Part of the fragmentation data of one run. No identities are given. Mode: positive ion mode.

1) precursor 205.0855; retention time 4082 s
mz: 195.1209,187.2390,177.1304,164.0938,163.1480,162.0412,149.1060,147.1205,145.1626,143.9212,143.1784,135.9109,135.1383,129.1348,127.0447,121.1434,111.1391
height: 113,599,165,146,422,53,999,77,209,84,45,44,251,61,62,71,45

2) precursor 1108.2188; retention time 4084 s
mz: 556.6174,555.6156,554.6122,553.6088,552.6058
height: 170,666,999,667,153

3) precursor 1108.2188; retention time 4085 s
mz: 1108.2208,556.7030,555.7079,554.7120,553.7665,552.7432
height: 47,182,637,999,727,162

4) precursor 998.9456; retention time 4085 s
mz: 981.0716,980.8889,965.6646,747.4985,746.5047,745.5127,552.5897,539.2706,508.7502,492.7849,412.9102,383.4640,369.1275,349.9625,214.7610,184.0725,152.0683,132.8891,132.8550,113.9347,107.1444,95.0853
height: 79,155,82,107,370,124,158,91,82,93,109,82,74,76,96,999,99,81,71,74,86,77

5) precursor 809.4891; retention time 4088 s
mz: 792.6790,791.8984,790.9460,781.6646,753.7211,751.8096,750.7367,750.0730,711.8887,626.7983,552.7435,527.3330,435.4729,417.4787,340.0472,184.1348
height: 260,421,228,62,159,62,888,171,46,89,42,55,999,519,137,132

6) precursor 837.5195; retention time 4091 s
mz: 820.5775,819.9022,778.7487,463.5164,445.5074,339.9934
height: 124,89,310,999,508,117

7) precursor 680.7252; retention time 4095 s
mz: 663.7742,662.8104,661.7895,645.7687,644.8223,627.8582,624.6326,620.6512,605.7809,605.0757,595.8146,593.6541,356.4193
height: 999,761,107,394,67,107,46,52,134,42,40,61,200

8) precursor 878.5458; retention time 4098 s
mz: 283.2619,184.0726
height: 125,999

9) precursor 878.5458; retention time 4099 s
mz: 861.8196,860.9152,859.9479,850.8406,843.9628,822.8781,819.8151,818.7334,793.7676,679.6741,624.6564,613.6605,605.4832,602.7181,599.5156,598.5426,597.6200,596.7040,595.6340,521.4026,283.2815,184.0214
height: 171,999,629,107,102,84,333,132,87,102,84,163,91,99,159,395,496,137,248,122,204,154

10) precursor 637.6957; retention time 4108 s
mz: 629.0410,620.7979,619.7486,618.9252,609.8376,607.6917,605.7432,602.8525,601.6636,593.7333,592.7335,591.7300,581.4391,579.5240,578.7927,577.6362,573.8532,563.4542,550.7648,549.5820,544.8542,259.2463
height: 72,901,980,177,74,42,67,92,47,47,53,999,235,98,47,116,47,53,52,64,46,248

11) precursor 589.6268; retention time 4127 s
mz: 572.6295,571.6838,553.6697,543.7319,533.6280,519.6644,477.5515,463.5659,421.5116,379.4635,351.4097,337.4165,193.2367,165.1898,151.1348
height: 85,999,78,246,51,76,73,72,65,48,55,61,51,42,89

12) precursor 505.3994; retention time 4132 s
mz: 489.2845,488.5432,487.5128,469.5020,463.4204,447.4792,445.4654,417.0727,343.2324,341.2754,283.1329,281.1214,253.1160
height: 42,85,999,103,76,90,128,84,59,47,130,140,76

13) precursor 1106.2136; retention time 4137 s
mz: 554.6119,553.6086,552.6055,535.5967,297.3329,296.3300
height: 509,999,495,50,105,177

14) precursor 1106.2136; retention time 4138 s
mz: 554.7040,553.7300,552.7502
height: 500,999,488

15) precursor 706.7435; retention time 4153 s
mz: 689.8488,688.8716,671.7812,653.8339
height: 322,196,999,103

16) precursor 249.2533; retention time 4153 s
mz: 132.1379,118.1224
height: 999,370

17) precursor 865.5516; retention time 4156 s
mz: 848.6627,848.0096,847.1667,806.7900,473.5717,340.0584
height: 218,138,86,84,999,199

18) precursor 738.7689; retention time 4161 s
mz: 721.6942,720.8289,706.8125,703.8423,703.0048,685.8915,678.6663,673.7404,655.8699,650.7423,607.8317,606.8528,378.4166
height: 175,999,45,156,46,49,51,87,62,45,242,50,54

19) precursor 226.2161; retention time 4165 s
mz: 208.1899,184.2031,168.1720,167.1932,166.1704,141.1271,123.1357,100.1386
height: 246,68,73,999,465,261,79,367

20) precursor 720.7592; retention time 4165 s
mz: 702.7405,184.0727
height: 44,999

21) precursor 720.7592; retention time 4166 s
mz: 704.6984,703.9387,702.9944,702.0865,685.8600,684.9821,667.8947,660.8096,579.6396,521.6926,283.2881,269.2681,184.1390
height: 43,999,511,109,320,43,43,49,44,42,46,47,54

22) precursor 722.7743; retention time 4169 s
mz: 706.4226,705.7897,704.9663,703.9822,687.8306,669.8302,647.8531
height: 81,999,402,83,442,140,103

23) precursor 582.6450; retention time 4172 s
mz: 582.6452,580.6351,564.6357,563.6317,357.3917,354.4000,353.3969,352.3936,329.3606,328.3573,326.3690,325.3658,324.3623,301.3292,300.3258,298.3378,297.3344,296.3311,273.2980,272.2948,269.3033,268.3000
height: 999,83,169,598,39,58,368,220,62,48,82,576,427,62,56,66,556,491,30,34,270,284

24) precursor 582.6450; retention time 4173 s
mz: 565.1489,564.0218,353.7574,352.7262,325.7049,324.6865,297.6803
height: 46,999,78,48,100,79,73

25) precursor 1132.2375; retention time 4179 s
mz: 987.1519,937.0511,876.8722,775.5718,580.6379,558.3991,552.6056,442.2872,326.9758,256.7906,186.8522,112.0276,106.8868
height: 49,55,60,59,999,56,935,47,54,58,46,59,55

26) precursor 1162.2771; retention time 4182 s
mz: 582.6434,581.6402,580.6372
height: 478,999,484

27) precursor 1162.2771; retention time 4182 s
mz: 582.7048,581.7737,580.8577
height: 496,999,549

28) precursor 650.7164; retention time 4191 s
mz: 633.7925,632.9929,370.4504,323.3643,295.3085
height: 999,212,93,143,131

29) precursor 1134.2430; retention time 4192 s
mz: 582.6430,581.6399,580.6368,554.6119,553.6087,552.6054,296.3304
height: 514,999,488,438,975,509,41

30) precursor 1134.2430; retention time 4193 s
mz: 582.7275,581.7380,580.7466,554.7108,553.7189,552.7349
height: 543,999,456,435,862,469

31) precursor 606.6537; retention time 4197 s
mz: 589.8445,588.8539,587.7558
height: 109,999,70

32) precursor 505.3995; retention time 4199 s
mz: 496.8242,488.3363,487.5036,477.6762,473.5388,469.5562,463.3340,461.4194,447.3170,446.3485,445.5231,431.4459,417.2527,323.3553,321.2009,283.1024,281.0290,253.1680,123.1111
height: 79,132,999,45,52,86,103,88,133,45,95,76,85,41,41,140,69,92,53

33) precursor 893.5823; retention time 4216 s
mz: 876.6763,875.9431,875.0111,519.5635,501.5706,340.0504
height: 99,156,93,999,663,97

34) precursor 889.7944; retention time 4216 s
mz: 782.2099,616.5214,551.4859,499.9455,477.2469,410.9319,323.0538,321.8596,313.2501,277.1982,248.0820,231.2147,229.7964,184.0736,149.1317,123.1161,121.1007,109.1010,95.0853,95.0131,91.0520
height: 397,464,531,428,322,396,346,318,999,394,303,389,318,892,404,584,468,627,931,370,386

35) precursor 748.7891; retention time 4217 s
mz: 184.0727
height: 999

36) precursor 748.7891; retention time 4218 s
mz: 731.8499,730.7679,713.8569,695.8951,674.8781,184.0058
height: 347,214,999,104,61,55

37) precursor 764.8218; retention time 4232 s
mz: 747.8846,746.8607,729.9053,711.9550,704.8099,689.8972,623.6559
height: 999,685,389,110,57,82,106

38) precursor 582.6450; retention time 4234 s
mz: 564.7930,563.9059
height: 59,999

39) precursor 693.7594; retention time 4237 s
mz: 676.8528,675.9659,675.1763,635.6195,633.7676,622.7899,300.3694
height: 999,329,120,63,55,40,75

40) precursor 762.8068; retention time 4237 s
mz: 186.0770,185.0762,184.0727
height: 42,104,999

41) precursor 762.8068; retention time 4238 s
mz: 745.8657,744.9614,743.9229,727.8785,726.7704,710.0000,706.8237,704.8962,702.6868,675.1671,660.8442,651.0172,649.8848,577.6243,507.4126,506.3926,478.5441,431.0880,283.2382,281.1902,185.0573,184.0396
height: 999,923,96,446,55,77,54,67,117,59,48,53,61,239,70,77,49,51,68,57,85,660

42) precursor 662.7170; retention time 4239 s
mz: 645.7966,644.7506,627.8597,626.7341,620.8354,607.5562,602.5396,356.4319,340.4149,284.3095
height: 305,380,48,61,41,80,44,252,999,53

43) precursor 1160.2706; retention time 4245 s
mz: 608.6677,580.6375,552.6058
height: 113,999,103

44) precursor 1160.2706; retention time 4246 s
mz: 1160.2593,608.7886,580.7667,552.7289
height: 58,161,999,107

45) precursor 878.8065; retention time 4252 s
mz: 861.8474,633.7087,607.6744,606.6528,605.6558,604.6862,603.6842,579.6411,578.6890,577.6920,576.7485,550.6125
height: 343,42,101,89,492,398,104,999,990,347,64,52

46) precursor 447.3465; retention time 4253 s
mz: 431.1637,307.2141,289.1334,149.0489,141.1001,99.1202
height: 56,289,999,48,656,118

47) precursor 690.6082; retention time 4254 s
mz: 673.7745,672.8821,671.9487,661.8474,657.5691,655.9045,654.8693,648.9331,646.8721,632.7334,631.7448,630.7849,613.8057,371.3987,370.4250,369.4274,368.7159
height: 948,919,244,49,42,61,158,43,61,101,45,143,42,692,999,449,74

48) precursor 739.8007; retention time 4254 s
mz: 609.6732,608.6686,590.6590,352.3932,296.3307,132.1381
height: 337,999,63,96,100,234

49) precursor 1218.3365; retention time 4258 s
mz: 610.7834,609.8389,608.9563
height: 479,999,493

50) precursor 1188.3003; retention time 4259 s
mz: 608.6677,590.6516,580.6367,562.6243,352.3921,324.3602,296.3296
height: 999,65,918,64,133,71,123

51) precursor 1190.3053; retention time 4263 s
mz: 610.6747,609.6711,608.6673,582.6432,581.6400,580.6370
height: 529,999,462,459,941,508

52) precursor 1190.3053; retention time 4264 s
mz: 610.8206,609.8281,608.8396,582.7778,581.8082,580.8145
height: 533,999,480,439,912,509

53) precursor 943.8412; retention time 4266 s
mz: 927.0021,926.0178,925.1298,908.9978,908.0640,885.9512,883.8905,650.7512,649.7230,644.7422,643.7073,642.6687,641.6900
height: 365,487,154,43,61,47,108,454,161,43,66,999,544

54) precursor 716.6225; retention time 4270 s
mz: 699.8118,698.8154,697.9398,575.6091,371.3908,370.3830,369.3720
height: 401,269,183,72,611,999,459

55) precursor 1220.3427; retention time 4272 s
mz: 612.6812,611.6779,610.6746,609.6711,608.6675
height: 160,688,999,645,167

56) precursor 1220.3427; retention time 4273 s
mz: 612.8022,611.7943,610.8220,609.8745,608.8777
height: 188,665,999,672,174

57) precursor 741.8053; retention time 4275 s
mz: 610.6754,609.6718,608.6689,592.6650,353.3961,297.3339,296.3304,133.1413,132.1380
height: 999,357,44,71,70,67,53,62,191

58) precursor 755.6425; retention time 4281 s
mz: 737.9318,737.0066,610.8140,609.8102,608.7941
height: 271,70,999,673,129

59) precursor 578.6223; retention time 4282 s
mz: 561.6332,560.5192,548.7460,239.2606
height: 435,999,528,199

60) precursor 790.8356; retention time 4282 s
mz: 186.0766,185.0763,184.0726
height: 50,129,999

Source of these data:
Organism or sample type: Homo sapiens
MS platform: LTQ Orbitrap Velos
This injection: material: primary lung fibroblasts; time: 12 h; treatment: mock infection (control); method: lipidomics LC-MS/MS, HSST3 column, positive mode
Title: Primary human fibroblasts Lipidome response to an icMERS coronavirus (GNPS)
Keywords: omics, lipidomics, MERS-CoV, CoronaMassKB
